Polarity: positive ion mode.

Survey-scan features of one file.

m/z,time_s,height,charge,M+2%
506.626,162,6.7e3,3,-
948.960,162,6.7e3,-,-
437.868,162,5.7e3,3,-
766.562,162,5.4e3,-,-
330.203,162,4.8e3,-,-
766.761,162,4.8e3,-,-
413.241,163,7.8e3,-,-
272.933,163,6.2e3,-,-
413.492,163,5.9e3,-,-
231.904,163,4.4e3,-,-
402.744,163,1.1e4,-,-
587.319,163,7.2e3,2,-
486.592,163,6.7e3,-,-
476.558,163,6.5e3,3,-
749.119,163,4.9e3,-,-
749.872,163,4.4e3,-,-
560.491,163,4.1e3,-,-
700.363,163,4.0e3,-,-
511.506,163,2.5e4,2,-
511.758,163,2.5e4,-,-
535.283,163,1.9e4,2,-
357.191,163,1.7e4,3,-
681.672,163,1.5e4,3,-
749.625,163,7.8e3,-,-
521.246,163,7.1e3,-,-
546.271,163,6.9e3,-,-
641.324,163,6.8e3,-,-
486.419,163,5.2e3,-,-
538.284,163,5.1e3,-,-
641.570,163,4.9e3,-,-
430.261,163,4.6e3,-,-
520.993,163,4.4e3,-,-
465.923,163,4.2e3,-,-
466.271,163,4.1e3,-,-
517.761,163,4.0e3,-,-
527.304,164,1.2e4,1,-
549.282,164,1.1e4,2,-
606.653,164,9.5e3,-,-
578.804,164,9.5e3,2,-
320.723,164,9.5e3,2,-
512.261,164,6.3e3,-,-
527.797,164,5.5e3,-,-
583.900,164,5.2e3,-,-
526.769,164,4.2e3,-,-
566.784,164,4.2e3,2,-
737.391,164,2.0e4,2,-
909.464,164,1.6e4,2,-
403.209,164,1.3e4,2,-
504.585,164,1.2e4,3,-
506.270,164,9.6e3,2,-
622.799,164,8.4e3,-,-
614.310,164,8.2e3,-,-
694.375,164,7.8e3,2,-
920.958,164,7.4e3,-,-
495.288,164,5.6e3,2,-
631.944,164,5.6e3,-,-
378.688,164,5.2e3,-,-
257.975,164,4.5e3,-,-
470.331,164,4.4e3,-,-
756.370,164,4.0e3,2,-
921.457,164,4.0e3,-,-
620.316,164,2.2e4,2,-
591.808,164,1.3e4,2,-
442.591,164,9.1e3,-,-
606.978,164,9.0e3,3,-
663.376,164,7.6e3,-,-
928.434,164,7.2e3,2,-
353.876,164,5.8e3,-,-
440.258,164,5.8e3,-,-
614.633,164,5.3e3,3,-
616.307,164,4.9e3,-,-
474.463,164,4.7e3,-,-
525.245,164,4.4e3,-,-
574.331,165,1.5e4,3,-
447.565,165,1.2e4,3,-
618.557,165,1.2e4,2,-
618.310,165,1.0e4,2,-
478.239,165,9.0e3,-,-
426.533,165,8.3e3,3,-
530.309,165,6.6e3,2,-
498.939,165,6.2e3,-,-
688.357,165,5.8e3,-,-
860.986,165,5.5e3,2,-
670.847,165,4.7e3,2,-
257.979,165,4.3e3,-,-
431.249,165,1.7e4,-,-
430.995,165,1.7e4,2,-
437.713,165,1.5e4,-,-
304.794,165,1.3e4,3,-
448.697,165,1.1e4,2,-
475.657,165,7.9e3,2,-
547.283,165,6.6e3,-,-
538.784,165,6.5e3,-,-
400.585,165,6.5e3,-,-
351.702,165,6.0e3,2,-
557.268,165,5.8e3,-,-
363.657,165,4.1e3,2,-
437.235,165,2.5e4,1,-
484.256,165,8.9e3,3,-
584.933,165,8.0e3,3,-
